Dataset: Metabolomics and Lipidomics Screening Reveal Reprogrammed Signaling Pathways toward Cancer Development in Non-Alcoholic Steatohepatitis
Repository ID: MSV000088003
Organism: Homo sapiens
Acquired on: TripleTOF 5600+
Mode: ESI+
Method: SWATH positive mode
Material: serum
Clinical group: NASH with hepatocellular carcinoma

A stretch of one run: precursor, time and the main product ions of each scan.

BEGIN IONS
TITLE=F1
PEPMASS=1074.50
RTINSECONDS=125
778.4487 346
780.4598 619
782.4448 560
784.4281 583
786.4219 427
796.4283 584
802.4099 394
850.4807 424
878.5082 371
886.5515 391
888.5491 431
893.5710 333
894.5635 456
935.0521 383
948.5729 343
961.6716 432
964.4721 605
984.5616 350
998.4311 396
1024.5571 579
1050.7097 338
1051.5397 403
1053.4393 633
1053.6044 497
1054.5112 473
1056.2939 498
1056.5865 452
1057.4871 362
1062.4331 339
1063.7494 999
1065.6208 409
1066.3788 406
1066.5009 475
1066.7322 364
1070.2220 364
1070.4022 453
END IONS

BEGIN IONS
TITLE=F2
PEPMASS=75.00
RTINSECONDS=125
53.0028 67
55.0550 53
56.0495 36
57.0571 56
58.0640 91
59.0585 532
59.8641 36
60.0446 999
61.0405 344
69.0453 62
70.0655 55
72.0816 70
END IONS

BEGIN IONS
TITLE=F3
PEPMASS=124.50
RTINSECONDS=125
55.0544 149
56.0494 123
57.0571 50
58.0649 799
59.0723 296
60.0447 96
60.0799 54
61.0102 57
61.0391 71
65.0384 32
69.0698 39
70.0653 316
71.0614 66
72.0809 249
73.0651 35
77.0388 33
80.9478 98
83.0590 46
84.0454 41
84.0808 220
85.0840 36
86.0603 44
91.0544 39
96.0777 55
98.0966 88
104.1074 58
114.0670 133
116.0716 68
117.0695 31
118.0867 999
119.0886 97
END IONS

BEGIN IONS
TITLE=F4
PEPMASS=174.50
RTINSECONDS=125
56.0487 65
58.0647 83
59.0657 153
60.0796 143
61.0089 63
70.0640 765
71.0664 64
80.9464 314
82.9437 104
84.0416 72
84.0794 151
85.0272 182
90.9760 104
102.0889 101
103.0382 242
110.0697 65
111.0910 134
116.0688 132
118.0855 755
119.0864 66
130.0518 65
130.0879 79
131.0836 56
133.0318 59
135.0017 175
149.0212 59
152.0693 55
157.0969 925
158.0986 169
159.0807 72
162.1119 999
163.0429 69
163.1158 133
166.0842 85
170.0922 62
171.0766 82
END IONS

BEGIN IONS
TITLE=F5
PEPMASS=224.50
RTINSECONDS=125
70.0623 77
80.9463 233
82.9433 106
90.9750 143
96.9201 64
100.0744 84
119.0857 41
121.0274 50
127.1214 56
129.0683 59
135.0015 440
144.1005 484
145.1001 72
149.0226 87
150.9755 40
157.0975 134
158.0876 50
158.9624 59
159.0636 57
162.0496 125
163.0517 39
164.9187 94
167.0459 38
177.0563 55
187.0543 75
191.0397 132
203.0513 999
203.1425 71
204.0544 141
204.1376 43
205.0612 40
205.1584 233
209.0544 75
217.1411 142
219.1747 85
220.1810 113
END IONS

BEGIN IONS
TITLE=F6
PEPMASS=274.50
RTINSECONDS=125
80.9459 377
82.9429 138
90.9744 71
96.9193 63
104.9901 38
118.0836 50
121.0241 43
135.0010 565
138.0473 35
138.9040 57
140.0674 42
149.0219 999
150.0249 110
150.9741 68
158.9623 46
160.0338 43
162.0484 279
163.0508 39
164.0350 39
164.9189 160
165.0126 58
175.1117 34
191.0404 64
194.0179 79
203.0515 450
204.0544 35
205.0856 53
206.8929 48
216.9177 62
220.0645 34
222.8771 36
225.0316 73
226.9471 35
258.1121 49
262.1285 35
267.0560 184
END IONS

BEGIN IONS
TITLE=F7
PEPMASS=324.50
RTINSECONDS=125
80.9473 272
82.9437 71
90.9765 52
96.9208 49
134.0152 43
135.0016 999
136.0461 72
138.9049 48
140.9008 39
150.9761 92
158.9627 45
160.0328 64
162.0485 224
164.9203 188
191.0385 193
192.0468 38
194.0199 201
196.8633 63
198.8601 46
203.0502 583
204.0499 55
206.8933 55
207.0219 39
216.9221 158
218.9188 44
220.0636 38
222.8759 58
250.9180 37
256.8177 52
260.9486 87
270.9757 40
280.9612 46
289.0400 88
301.1372 72
302.1200 58
317.1726 37
END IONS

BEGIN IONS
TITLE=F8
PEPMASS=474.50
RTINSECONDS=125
80.9457 172
135.0016 999
147.0647 159
150.9774 205
162.0491 322
164.9195 170
191.0381 243
194.0213 271
196.8630 142
198.8581 164
207.0272 171
216.9221 351
221.0817 181
222.8762 154
226.9504 210
252.9174 126
254.8223 285
256.8193 342
258.8207 154
260.9474 193
270.9783 319
276.9269 135
304.9738 175
306.9721 133
308.8775 137
314.7739 146
341.0172 535
342.0215 188
359.0292 127
369.1242 150
372.7431 123
429.0855 339
430.0878 125
445.1211 511
446.1284 193
447.1245 158
END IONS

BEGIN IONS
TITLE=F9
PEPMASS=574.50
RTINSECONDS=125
135.0016 999
150.9747 326
162.0497 339
164.9184 128
191.0404 248
194.0226 228
196.8655 131
198.8633 121
203.0527 197
216.9243 230
222.8781 142
242.9216 127
250.9198 133
254.8226 249
256.8164 258
258.8170 169
260.9456 217
262.9408 158
270.9773 303
304.9755 350
306.9771 211
308.8744 147
310.8691 144
315.0027 245
318.9048 132
320.9396 126
332.0261 153
335.9350 128
359.0288 192
364.9317 164
372.7340 150
374.7306 223
378.8773 133
389.9852 120
434.6952 121
446.8388 165
END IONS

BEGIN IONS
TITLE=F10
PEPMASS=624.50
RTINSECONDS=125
135.0034 887
150.9751 261
162.0497 228
191.0397 293
194.0227 259
203.0519 231
216.9188 221
221.0863 179
250.9206 183
254.8278 314
256.8224 344
258.8151 242
260.9508 253
270.9763 368
306.9686 202
310.8758 187
315.0083 189
342.0544 239
355.0676 726
356.0718 310
359.0307 179
362.9358 176
372.7380 196
430.6962 211
432.6949 259
451.8420 176
488.6543 174
490.6527 194
514.6678 173
600.7767 169
604.6725 170
606.5587 233
610.1837 999
610.7238 253
611.1869 653
612.1776 394
END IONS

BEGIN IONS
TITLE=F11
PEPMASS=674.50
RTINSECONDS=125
135.0010 999
150.9749 307
191.0393 346
194.0193 553
203.0518 316
254.8221 253
256.8166 355
270.9751 290
304.9729 486
306.9691 259
308.8774 334
310.8739 254
315.0067 343
320.9528 283
324.8462 260
332.0212 243
337.9158 232
362.9309 308
371.0638 229
383.1168 261
390.7146 257
429.0850 481
432.6910 234
464.9036 227
538.8097 383
546.6187 294
574.6320 228
651.8585 251
654.7153 341
658.7076 334
658.8959 244
661.6544 253
664.5215 326
668.8006 252
672.7062 237
672.7691 309
END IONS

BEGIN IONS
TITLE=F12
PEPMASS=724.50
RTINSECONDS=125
135.0012 999
150.9758 414
162.0468 238
191.0386 495
194.0211 356
203.0527 496
250.9215 206
254.8267 227
260.9441 262
270.9781 307
303.9774 225
304.9736 504
306.9745 263
308.8807 278
310.8734 280
315.0062 345
343.0369 203
359.0259 378
362.9318 271
364.9305 387
426.7903 184
488.7372 215
490.8863 243
514.7812 192
516.7208 256
516.8974 183
564.8134 193
598.8223 209
700.7312 192
711.7047 237
712.6771 324
714.2264 228
714.6606 216
718.5911 391
720.6038 185
720.8198 216
END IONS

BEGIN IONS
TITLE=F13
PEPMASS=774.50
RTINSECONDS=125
135.0016 574
203.0490 700
374.7365 460
430.7012 520
432.6936 791
446.6648 440
448.6713 371
486.6612 387
488.6509 587
490.6512 972
546.6147 658
548.6185 941
550.6139 841
562.5900 493
564.5884 485
604.5643 754
606.5665 850
608.5671 937
610.5643 569
622.5375 437
624.5394 392
662.5447 450
664.5312 999
666.5259 886
668.5267 416
678.5343 371
680.5042 638
682.5007 620
684.5042 392
720.4829 392
722.4980 510
724.4756 599
726.4653 374
738.4644 427
740.4615 357
772.6495 629
END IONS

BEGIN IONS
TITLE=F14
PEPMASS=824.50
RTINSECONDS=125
135.0029 552
203.0506 887
219.0298 834
267.0571 439
270.9786 507
548.6094 539
606.5880 471
632.5964 481
662.5344 542
664.5181 513
686.7175 802
712.6734 428
722.4753 481
728.5068 554
728.7332 467
758.4285 529
780.4468 608
782.4379 999
784.4538 896
793.5675 451
800.4030 650
801.7703 431
802.4207 886
802.7633 504
804.4878 489
805.5613 540
806.4573 507
807.7776 436
808.6439 507
812.3795 493
812.6437 528
814.4059 873
814.5311 530
816.6199 726
818.3975 531
820.7112 440
END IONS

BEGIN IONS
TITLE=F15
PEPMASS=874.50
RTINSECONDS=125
203.0510 999
219.0240 454
566.5698 607
606.5585 463
608.5638 430
614.8423 538
664.5446 448
680.5092 627
684.4922 454
718.7976 586
728.4544 453
772.6027 442
780.4395 692
782.4426 959
784.4308 569
785.7798 429
796.4485 886
798.4072 432
800.4217 454
812.6334 519
817.6025 455
831.6271 459
832.5258 608
848.6208 572
848.7333 510
852.4904 592
856.6050 466
858.5027 554
859.8200 556
861.5329 598
861.6189 597
862.7379 449
863.5536 535
864.5794 510
864.6996 426
868.5444 515
END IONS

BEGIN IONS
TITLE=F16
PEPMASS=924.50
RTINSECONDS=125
203.0509 704
628.7125 415
658.6819 582
664.5089 469
666.5141 467
680.5061 455
726.4738 446
732.6397 636
740.6717 696
768.7357 505
778.5278 444
782.4371 742
784.4407 447
785.6218 464
790.4695 592
794.4351 426
796.4320 534
798.4257 837
800.4333 644
822.7418 607
824.5871 605
843.7816 437
864.8325 442
868.5502 532
878.8096 446
887.7181 493
900.6230 999
904.5697 594
906.5329 776
907.6418 457
908.6954 546
912.6973 573
915.5367 546
916.5225 412
921.6323 619
922.5265 505
END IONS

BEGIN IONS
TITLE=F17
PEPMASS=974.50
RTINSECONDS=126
698.4809 343
778.4518 317
780.4360 712
782.4498 874
784.4414 999
786.4229 697
788.4522 317
796.4326 541
798.4259 863
800.4188 575
802.4259 545
812.4062 417
854.4810 329
862.5830 429
868.7233 382
894.5452 403
904.7322 440
905.6670 338
908.6572 393
936.6462 344
950.6077 419
950.7747 314
952.6444 332
954.7330 348
956.5750 348
958.3187 420
960.3282 489
960.6005 561
961.5172 402
962.3210 420
962.5716 333
963.5797 385
966.4632 492
970.2903 935
971.0972 315
972.3286 352
END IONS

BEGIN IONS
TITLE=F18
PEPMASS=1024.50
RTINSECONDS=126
383.1182 603
780.4275 837
782.4473 959
784.4459 818
792.4640 601
796.4152 823
798.4350 846
824.7029 683
826.4419 540
888.5568 662
898.3860 539
949.6269 658
955.6070 736
956.5890 716
1002.6301 541
1004.4353 953
1005.4797 624
1005.6675 999
1006.5937 867
1006.7393 568
1008.3236 756
1008.7161 623
1009.6540 594
1011.7115 759
1012.3981 732
1012.6594 541
1014.2902 597
1015.5714 544
1016.2606 629
1016.5192 572
1018.2379 599
1019.5258 573
1020.5044 789
1020.7139 818
1022.5873 655
1022.7381 741
END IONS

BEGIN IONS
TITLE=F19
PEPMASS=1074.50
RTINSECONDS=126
203.0504 613
780.4382 788
796.4600 698
796.6199 571
800.4230 636
816.3725 612
818.3596 579
890.5702 675
918.5560 749
956.3318 765
960.3276 627
982.9842 959
992.1492 637
1051.4464 583
1052.2183 585
1052.7244 729
1053.5612 656
1054.2462 662
1055.5212 587
1059.7527 885
1060.5175 775
1061.0940 732
1061.4448 775
1064.4595 626
1064.6161 588
1065.7952 589
1067.5447 999
1068.6749 661
1068.9980 661
1069.4376 667
1070.4910 556
1070.5778 661
1071.4050 809
1071.5039 664
1072.4298 922
1072.7279 590
END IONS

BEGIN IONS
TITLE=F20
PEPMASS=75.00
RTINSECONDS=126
51.0236 35
53.0009 79
55.0527 115
57.0563 58
58.0633 60
59.0565 887
60.0431 999
61.0388 368
65.0366 30
67.0533 32
69.0433 58
70.0638 45
72.0786 52
END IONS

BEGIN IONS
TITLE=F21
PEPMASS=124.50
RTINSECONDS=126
55.0542 126
56.0499 184
57.0563 61
58.0653 928
59.0727 359
60.0451 88
60.0800 35
61.0113 102
61.0405 50
65.0390 36
68.0497 33
70.0656 349
71.0612 53
72.0812 254
73.0658 33
80.9484 90
83.0604 40
84.0451 53
84.0813 247
91.0538 36
98.0974 87
104.0533 45
104.1090 37
114.0670 98
116.0706 63
118.0865 999
119.0904 127
END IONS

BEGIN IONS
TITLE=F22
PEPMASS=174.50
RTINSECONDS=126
56.0482 107
58.0646 118
59.0637 178
60.0794 86
61.0094 97
70.0637 897
80.9461 271
82.9424 93
84.0420 70
84.0804 90
85.0265 172
90.9742 75
95.0575 62
103.0377 175
104.0491 55
110.0694 80
111.0890 111
116.0683 131
117.0718 67
118.0849 795
130.0510 60
130.0854 147
133.0283 102
135.0007 202
143.1172 65
145.0480 82
149.0205 75
157.0953 981
158.0964 165
159.0773 80
160.0955 65
162.1111 999
163.0511 102
163.1147 100
166.0830 77
170.0914 75
END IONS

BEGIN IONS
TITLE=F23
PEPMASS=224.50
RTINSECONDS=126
55.0530 57
59.0578 55
70.0648 109
80.9463 353
82.9436 145
90.9749 250
96.9197 87
100.0748 136
117.0670 54
119.0860 63
127.1202 87
129.0703 89
135.0013 461
144.1010 429
145.1010 126
149.0210 249
149.1275 67
155.0478 62
157.0977 189
159.0675 86
162.0483 118
163.0515 67
164.9211 129
177.0600 100
187.0586 56
191.0407 149
203.0516 999
203.1438 109
204.0550 103
205.0626 146
205.1587 387
206.1617 85
207.0317 57
209.0562 73
219.1724 124
220.1814 98
END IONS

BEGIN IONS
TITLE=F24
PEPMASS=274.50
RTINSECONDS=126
80.9465 538
82.9435 173
90.9743 110
96.9195 104
104.9906 55
118.0867 65
135.0020 582
138.9045 74
140.0687 119
140.9051 56
149.0234 999
150.0234 169
150.9763 98
158.9653 77
160.0338 56
161.0926 55
162.0497 310
163.0553 57
164.0299 66
164.9209 195
166.0841 77
180.8934 50
191.0400 62
194.0224 212
196.8652 50
198.8633 54
203.0526 472
205.0872 77
206.8982 68
216.9221 135
222.8766 56
225.0344 64
226.9509 94
258.1129 83
262.1296 89
267.0597 189
END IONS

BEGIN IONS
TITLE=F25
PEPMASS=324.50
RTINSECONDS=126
80.9478 308
82.9447 80
96.9210 70
135.0033 999
136.0101 61
136.0488 76
138.9068 53
140.9014 53
150.9779 139
158.9645 41
160.0355 42
162.0506 299
164.0302 44
164.9230 254
174.0511 46
191.0407 210
191.0735 42
194.0232 344
196.8645 62
198.8634 66
200.8609 47
203.0532 681
204.0577 49
216.9261 145
218.9193 47
220.0698 50
221.0237 45
254.8258 47
256.8217 44
260.9507 57
270.9806 60
276.9359 60
289.0444 50
291.0615 43
301.1392 67
302.1308 69
END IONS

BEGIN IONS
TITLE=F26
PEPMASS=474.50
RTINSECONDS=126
80.9468 213
135.0004 999
147.0618 147
150.9747 331
162.0482 366
164.9189 160
191.0389 294
194.0208 555
196.8639 231
198.8605 212
203.0522 177
207.0257 218
216.9214 517
218.9189 219
221.0817 277
226.9476 178
252.9166 139
254.8207 347
256.8184 366
258.8174 185
260.9474 242
270.9771 397
280.8362 138
289.0384 135
304.9734 267
314.7765 209
315.0054 177
341.0149 610
342.0187 381
343.0093 167
369.1211 215
429.0871 416
430.0839 184
445.1194 568
446.1189 270
447.1201 188
END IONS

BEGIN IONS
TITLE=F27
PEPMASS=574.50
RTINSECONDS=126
135.0029 999
150.9761 340
162.0488 274
191.0379 372
194.0201 467
203.0520 549
206.8930 182
216.9215 257
220.0708 177
232.8929 213
250.9194 174
254.8234 404
256.8217 373
258.8182 281
260.9489 314
270.9782 530
272.7929 178
304.9777 208
308.8778 210
310.8719 243
315.0049 334
337.9175 169
359.0339 265
362.9337 245
363.9901 197
374.0178 167
374.7315 204
380.9025 179
392.8515 209
396.9191 196
432.7000 167
436.8147 177
454.8798 166
457.9543 172
551.7939 214
568.9154 169
END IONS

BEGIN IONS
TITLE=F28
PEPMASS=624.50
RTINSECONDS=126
135.0001 703
150.9755 219
162.0480 227
191.0403 181
194.0209 400
203.0502 235
216.9196 161
221.0838 182
254.8184 314
256.8181 406
258.8125 197
260.9456 163
266.9988 147
270.9765 303
281.0513 147
304.9734 247
308.8782 181
310.8743 174
315.0025 282
355.0680 584
356.0677 170
357.0621 296
372.7361 174
430.6934 200
432.6970 214
436.8153 188
486.7454 160
604.7003 173
606.5657 179
610.1790 999
611.1848 610
612.1776 615
613.1799 276
614.7473 175
615.8170 201
619.7357 155
END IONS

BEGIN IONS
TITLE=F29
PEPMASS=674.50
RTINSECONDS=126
135.0021 999
150.9755 381
162.0516 356
191.0388 588
194.0208 807
203.0536 417
207.0160 295
216.9218 398
254.8206 376
256.8182 447
258.8176 294
260.9456 282
270.9780 542
304.9792 758
306.9752 351
308.8788 345
310.8724 354
315.0034 380
334.8823 422
342.0132 265
374.7317 312
484.7394 287
490.6523 454
504.8346 302
526.8265 278
536.8036 302
541.8398 283
545.7790 306
546.8387 274
552.7276 276
558.8490 286
563.8673 349
627.7003 272
656.2163 288
662.7388 268
666.7234 359
END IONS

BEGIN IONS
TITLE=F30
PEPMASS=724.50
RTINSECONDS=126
135.0030 999
150.9751 385
162.0502 398
191.0381 611
194.0197 747
203.0520 806
219.0252 383
260.9488 427
270.9760 525
304.9784 740
308.8800 414
310.8752 406
359.0299 346
426.7940 412
430.7016 379
476.9442 360
480.8408 412
484.7456 412
496.8400 390
514.7941 346
544.7092 451
546.6189 439
599.7286 389
604.7962 478
638.8212 443
664.5477 363
664.7598 438
705.7041 656
712.6813 344
714.2353 500
714.5842 362
714.7128 408
718.5831 345
718.8420 550
719.6497 361
722.8190 408
END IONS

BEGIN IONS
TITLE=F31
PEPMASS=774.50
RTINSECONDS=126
135.0016 274
194.0222 292
203.0520 999
219.0252 232
256.8203 283
430.6964 424
432.6893 390
448.6714 289
490.6522 561
546.6147 286
548.6099 421
550.5996 364
552.6141 236
604.5736 429
606.5618 631
608.5640 450
624.5340 231
658.7109 473
662.5327 316
664.5289 477
666.5223 443
668.5211 317
670.5290 337
678.4941 298
680.4952 284
720.4976 291
722.4731 423
724.4785 359
740.4578 251
758.2205 300
758.7510 283
760.2359 262
761.2211 240
769.7914 285
770.6668 248
771.5936 255
END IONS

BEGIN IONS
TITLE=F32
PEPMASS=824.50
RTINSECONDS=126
135.0012 403
203.0492 679
315.0056 443
383.1060 367
490.6644 401
546.6093 437
550.6135 504
610.5559 361
634.5294 340
662.5168 380
670.5291 410
687.6689 413
690.7094 384
700.7694 374
708.7713 348
754.4348 514
759.7609 389
776.6204 503
780.4570 999
782.4226 539
784.4236 380
797.6159 479
800.4266 414
800.7040 433
801.6713 383
802.4011 643
802.7456 451
806.4542 498
806.6521 562
812.3820 613
812.6701 340
813.7798 387
815.7873 404
816.3826 357
816.6499 355
819.8440 354
END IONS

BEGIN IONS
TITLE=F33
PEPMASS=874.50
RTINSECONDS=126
135.0009 322
203.0501 480
383.1170 340
571.7491 323
656.6443 358
680.5136 366
682.4987 495
692.7177 639
714.6722 318
738.4880 367
739.7158 380
740.4642 500
752.6749 415
762.6022 505
775.6208 421
778.4593 392
782.4407 999
784.4362 347
798.4131 565
800.4152 369
809.6959 398
824.7047 373
836.5464 343
841.6747 374
850.4977 345
850.6790 472
852.4658 378
852.7548 331
854.6223 396
858.6470 429
862.6602 365
864.5266 477
865.5267 383
866.5647 399
868.5988 318
871.6870 349
END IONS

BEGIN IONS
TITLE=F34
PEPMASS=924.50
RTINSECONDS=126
608.8383 317
782.4388 658
783.6441 331
784.6174 361
786.4417 312
788.6678 426
790.5975 330
792.4959 394
794.4493 330
796.4096 332
798.4244 999
800.4019 467
802.4131 317
806.6041 451
836.7060 409
844.6935 407
853.5673 565
856.5914 328
864.5178 415
873.7250 311
875.6567 311
878.5593 383
900.5738 337
904.5496 562
905.5341 531
906.2758 492
906.5206 567
909.6846 352
911.7599 353
912.5611 427
912.7847 318
913.7922 460
916.6038 355
918.4585 319
919.6396 338
922.6440 553
END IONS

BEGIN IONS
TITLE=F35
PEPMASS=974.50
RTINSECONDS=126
203.0537 391
548.6163 262
666.5332 287
680.4833 269
712.7067 469
780.4492 540
782.4578 999
784.4451 698
786.4371 601
796.4370 327
798.4055 450
800.4191 705
802.4097 365
804.4155 256
834.5682 261
838.6257 321
840.5159 262
844.4797 299
852.6913 299
861.6675 325
864.6507 251
950.6793 305
951.6438 316
952.5025 331
952.6954 421
956.2957 264
956.3387 306
957.5375 264
958.3195 332
958.6900 266
960.3311 333
965.7050 545
968.4724 281
968.6696 373
971.6235 254
972.2817 269
END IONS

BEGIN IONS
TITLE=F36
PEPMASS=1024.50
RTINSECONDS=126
660.5548 434
778.4378 521
778.4766 332
780.4531 698
782.4418 999
784.4309 396
794.4298 350
796.4225 495
798.4086 576
800.4072 513
802.4237 482
804.5284 351
832.6044 393
886.4843 268
888.5458 335
890.5646 437
892.5689 559
897.4978 270
901.5290 304
904.5320 358
972.7536 265
988.0309 283
1002.4791 427
1003.6285 285
1006.5501 288
1008.4675 341
1008.6719 286
1010.3799 393
1011.8153 325
1012.3971 485
1016.3913 342
1016.4783 271
1016.6037 287
1018.2876 576
1019.6189 287
1022.5764 687
END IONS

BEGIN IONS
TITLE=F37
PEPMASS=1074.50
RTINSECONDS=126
219.0255 559
778.4493 604
780.4570 767
794.4221 644
798.4234 513
863.5506 534
866.5082 708
875.5115 606
881.7560 674
883.6861 540
902.1270 546
913.6499 549
916.6447 619
939.6535 526
943.5970 628
969.6421 566
1022.7192 549
1050.6836 630
1051.3826 889
1051.7523 589
1052.0841 516
1052.4270 999
1053.4486 516
1053.6125 590
1054.6591 885
1056.2870 931
1057.5192 664
1057.6477 739
1058.4700 595
1061.3336 521
1062.4220 781
1062.4775 518
1067.7805 561
1068.3326 786
1070.5973 935
1071.6372 520
END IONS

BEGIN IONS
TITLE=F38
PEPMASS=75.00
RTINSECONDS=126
52.9997 68
55.0532 95
56.0493 48
57.0562 41
58.0633 89
59.0564 598
59.8609 38
60.0430 999
61.0389 322
69.0432 86
70.0635 74
72.0778 39
END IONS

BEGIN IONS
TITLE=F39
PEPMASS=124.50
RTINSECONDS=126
55.0553 154
56.0501 212
57.0562 48
58.0653 833
59.0726 364
60.0442 72
61.0110 171
61.0402 71
65.0387 52
68.0497 31
70.0659 384
71.0644 74
72.0815 273
77.0400 47
80.9484 90
83.0581 68
84.0814 265
85.0847 31
86.0650 33
91.0542 37
96.0796 37
98.0965 101
102.0563 34
104.0535 70
104.1068 35
114.0663 109
116.0719 58
118.0868 999
119.0894 123
END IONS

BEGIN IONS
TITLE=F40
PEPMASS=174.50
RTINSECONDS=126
56.0480 188
58.0635 123
59.0602 176
60.0800 132
61.0090 114
70.0639 981
71.0668 66
80.9462 316
82.9425 135
84.0799 167
85.0267 206
90.9751 110
95.0578 67
102.0899 103
103.0381 186
104.0502 106
110.0705 98
111.0901 122
116.0686 233
118.0848 847
130.0509 70
130.0862 186
133.0305 124
135.0016 231
143.1154 92
145.0494 68
149.0228 99
157.0953 966
158.0954 242
160.0956 74
162.0509 68
162.1115 999
163.0459 85
163.1134 107
166.0835 95
170.0932 94
END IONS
